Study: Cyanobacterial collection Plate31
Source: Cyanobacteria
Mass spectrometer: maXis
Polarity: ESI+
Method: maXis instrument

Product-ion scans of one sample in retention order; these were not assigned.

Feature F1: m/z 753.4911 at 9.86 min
218.138 0.035 / 394.166 0.035 / 482.782 0.037 / 528.279 0.035 / 537.338 0.058 / 546.270 0.041 / 563.348 0.039 / 564.340 0.051 / 601.432 0.049 / 705.299 0.036 / 749.504 0.045 / 750.525 0.056 / 750.663 0.041 / 753.489 1.000

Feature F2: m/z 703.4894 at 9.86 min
158.964 0.122 / 177.850 0.096 / 216.141 1.000 / 217.144 0.387 / 218.139 0.117 / 226.949 0.136 / 229.035 0.086 / 373.456 0.093 / 388.171 0.088 / 493.311 0.331 / 519.331 0.589 / 701.407 0.106 / 701.444 0.128 / 703.491 0.112

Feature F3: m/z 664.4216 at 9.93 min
184.886 0.016 / 216.143 0.043 / 217.147 0.019 / 226.946 0.016 / 449.287 0.367 / 450.292 0.088 / 451.297 0.023 / 475.306 0.253 / 476.304 0.088 / 477.307 0.020 / 604.425 0.017 / 662.429 0.016 / 664.422 1.000

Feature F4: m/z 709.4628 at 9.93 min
135.058 0.024 / 226.960 0.027 / 347.231 0.027 / 413.260 0.026 / 419.229 0.023 / 447.258 0.025 / 491.560 0.021 / 493.315 0.062 / 494.320 0.027 / 494.554 0.042 / 622.636 0.022 / 706.455 0.028 / 707.471 0.054 / 709.466 1.000

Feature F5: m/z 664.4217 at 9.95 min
216.142 0.028 / 217.141 0.021 / 218.139 0.022 / 329.226 0.021 / 449.289 0.423 / 450.287 0.103 / 451.294 0.039 / 475.304 0.388 / 476.306 0.086 / 664.421 1.000

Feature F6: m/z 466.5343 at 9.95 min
199.085 0.024 / 242.286 0.022 / 265.045 0.022 / 270.028 0.030 / 330.254 0.023 / 343.326 0.023 / 346.804 0.024 / 350.141 0.025 / 363.774 0.025 / 412.702 0.024 / 447.334 0.029 / 462.993 0.028 / 464.390 0.034 / 466.533 1.000

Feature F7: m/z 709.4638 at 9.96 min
117.970 0.050 / 161.067 0.061 / 203.093 0.056 / 245.072 0.054 / 285.211 0.053 / 288.877 0.051 / 331.166 0.057 / 376.316 0.055 / 434.417 0.053 / 519.323 0.068 / 573.416 0.078 / 705.554 0.051 / 707.464 0.079 / 709.464 1.000

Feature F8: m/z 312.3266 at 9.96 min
46.976 0.078 / 72.917 0.071 / 82.886 0.073 / 95.094 0.088 / 102.093 0.075 / 109.107 0.066 / 151.994 0.068 / 186.184 0.068 / 259.786 0.083 / 275.270 0.095 / 299.045 0.107 / 308.036 0.070 / 310.296 0.075 / 312.326 1.000

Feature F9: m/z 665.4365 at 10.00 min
72.100 0.062 / 151.080 0.057 / 215.182 0.054 / 217.151 0.051 / 328.191 0.053 / 361.345 0.060 / 409.217 0.077 / 449.291 0.145 / 450.287 0.116 / 475.302 0.101 / 493.266 0.055 / 495.272 0.054 / 578.397 0.057 / 665.435 1.000

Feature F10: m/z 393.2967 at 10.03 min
129.981 0.031 / 149.022 0.139 / 150.029 0.033 / 161.102 0.034 / 165.159 0.028 / 167.033 0.070 / 216.199 0.030 / 281.162 0.029 / 291.922 0.036 / 309.291 0.028 / 329.339 0.033 / 354.200 0.028 / 374.064 0.028 / 393.297 1.000

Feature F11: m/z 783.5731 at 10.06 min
301.142 0.095 / 393.297 1.000 / 394.300 0.271 / 413.266 0.667 / 414.266 0.176 / 451.374 0.043

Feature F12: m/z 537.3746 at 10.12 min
101.094 0.056 / 128.141 0.077 / 133.076 0.056 / 190.879 0.058 / 227.045 0.097 / 238.154 0.056 / 257.252 0.058 / 270.319 0.058 / 284.303 0.130 / 311.222 0.055 / 495.292 0.085 / 496.289 0.113 / 497.312 0.092 / 537.374 1.000
